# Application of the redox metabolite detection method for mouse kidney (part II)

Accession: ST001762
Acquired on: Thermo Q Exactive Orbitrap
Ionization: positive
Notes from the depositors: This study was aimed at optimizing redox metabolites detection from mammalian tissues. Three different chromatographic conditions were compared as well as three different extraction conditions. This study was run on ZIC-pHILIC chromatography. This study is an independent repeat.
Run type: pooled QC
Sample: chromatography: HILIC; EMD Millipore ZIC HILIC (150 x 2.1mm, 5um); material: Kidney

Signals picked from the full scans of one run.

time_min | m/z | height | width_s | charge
2.88 | 238.199 | 1.5e5 | 10 | -
2.88 | 218.139 | 1.4e5 | 19 | -
2.90 | 402.132 | 4.0e5 | 25 | -
2.90 | 128.953 | 3.5e5 | 56 | -
2.90 | 532.385 | 2.2e5 | 82 | -
2.90 | 452.108 | 2.1e5 | 19 | -
2.90 | 173.165 | 1.7e5 | 56 | -
2.90 | 465.377 | 1.7e5 | 64 | -
2.90 | 227.066 | 1.2e5 | 13 | -
2.92 | 141.091 | 1.4e5 | 13 | -
2.92 | 200.165 | 1.4e5 | 51 | -
2.92 | 120.056 | 1.4e5 | 21 | -
2.95 | 228.048 | 4.9e5 | 19 | -
2.95 | 189.059 | 4.1e5 | 19 | -
2.95 | 105.034 | 2.9e5 | 18 | -
2.95 | 219.174 | 2.6e5 | 184 | -
2.95 | 192.069 | 2.3e5 | 15 | -
2.95 | 162.099 | 1.1e5 | 12 | -
2.97 | 407.269 | 8.5e5 | 75 | -
2.97 | 256.073 | 6.5e5 | 31 | -
2.97 | 298.097 | 4.2e5 | 16 | -
2.97 | 204.069 | 2.6e5 | 21 | -
2.97 | 167.107 | 2.6e5 | 21 | -
2.97 | 159.029 | 2.3e5 | 9 | -
2.97 | 158.081 | 2.3e5 | 16 | -
2.97 | 144.102 | 2.1e5 | 27 | -
2.97 | 185.092 | 1.7e5 | 15 | -
2.97 | 145.985 | 1.7e5 | 21 | -
2.97 | 185.117 | 1.6e5 | 22 | -
2.97 | 311.115 | 1.5e5 | 12 | -
2.97 | 308.953 | 1.2e5 | 32 | -
3.00 | 127.112 | 5.3e5 | 24 | -
3.00 | 436.160 | 2.0e5 | 18 | -
3.00 | 248.186 | 1.9e5 | 24 | -
3.00 | 117.139 | 1.2e5 | 28 | -
3.02 | 183.078 | 1.5e5 | 12 | -
3.05 | 190.050 | 1.7e5 | 13 | -
3.05 | 275.106 | 1.6e5 | 19 | -
3.05 | 121.966 | 1.5e5 | 34 | -
3.07 | 233.915 | 4.1e5 | 21 | -
3.07 | 235.913 | 3.7e5 | 24 | -
3.07 | 186.149 | 2.3e5 | 43 | -
3.07 | 176.055 | 2.0e5 | 15 | -
3.07 | 116.107 | 1.1e5 | 13 | -
3.10 | 366.212 | 6.1e5 | 19 | -
3.10 | 149.013 | 2.8e5 | 43 | -
3.10 | 178.123 | 2.6e5 | 72 | -
3.10 | 245.149 | 2.5e5 | 24 | -
3.10 | 338.181 | 2.3e5 | 18 | -
3.10 | 304.212 | 2.2e5 | 24 | -
3.10 | 172.169 | 1.6e5 | 21 | -
3.12 | 304.300 | 6.3e5 | 50 | -
3.12 | 253.191 | 5.1e5 | 18 | -
3.12 | 238.020 | 3.0e5 | 15 | -
3.12 | 900.801 | 2.9e5 | 86 | -
3.12 | 417.040 | 2.5e5 | 40 | -
3.12 | 878.814 | 2.3e5 | 62 | -
3.12 | 600.520 | 2.1e5 | 62 | -
3.12 | 432.238 | 2.1e5 | 60 | -
3.12 | 330.227 | 1.8e5 | 32 | -
3.12 | 166.097 | 1.6e5 | 48 | -
3.12 | 118.086 | 1.5e5 | 13 | -
3.12 | 471.105 | 1.4e5 | 44 | -
3.15 | 436.342 | 7.8e5 | 73 | 1
3.15 | 415.042 | 4.3e5 | 41 | -
3.15 | 268.960 | 3.8e5 | 41 | -
3.15 | 90.055 | 2.8e5 | 13 | -
3.15 | 103.956 | 2.3e5 | 32 | -
3.15 | 438.379 | 2.2e5 | 205 | -
3.15 | 123.045 | 2.2e5 | 12 | -
3.15 | 468.389 | 2.0e5 | 38 | -
3.15 | 931.851 | 1.8e5 | 47 | -
3.15 | 360.977 | 1.8e5 | 31 | -
3.15 | 415.211 | 1.7e5 | 64 | -
3.15 | 83.060 | 1.6e5 | 12 | -
3.15 | 191.066 | 1.4e5 | 12 | -
3.17 | 123.065 | 2.8e5 | 13 | -
3.17 | 358.980 | 2.7e5 | 44 | -
3.17 | 117.102 | 2.0e5 | 43 | -
3.17 | 460.269 | 1.8e5 | 45 | -
3.17 | 336.105 | 1.7e5 | 128 | -
3.17 | 836.769 | 1.5e5 | 67 | -
3.17 | 479.946 | 1.2e5 | 18 | -
3.17 | 258.170 | 1.2e5 | 16 | -
3.17 | 343.296 | 1.2e5 | 13 | -
3.17 | 88.176 | 9.0e4 | 13 | -
3.19 | 79.041 | 3.4e5 | 16 | -
3.19 | 169.122 | 1.5e5 | 43 | -
3.19 | 796.738 | 1.4e5 | 29 | -
3.19 | 684.203 | 1.4e5 | 12 | -
3.19 | 684.614 | 1.3e5 | 35 | -
3.19 | 149.117 | 1.2e5 | 15 | -
3.19 | 341.397 | 1.2e5 | 13 | -
3.19 | 86.060 | 1.2e5 | 18 | -
3.19 | 84.509 | 1.0e5 | 9 | -
3.22 | 240.106 | 3.1e5 | 16 | -
3.22 | 408.273 | 2.7e5 | 62 | -
3.22 | 576.411 | 2.5e5 | 178 | -
3.22 | 80.049 | 2.3e5 | 13 | -
3.22 | 154.097 | 2.2e5 | 9 | -
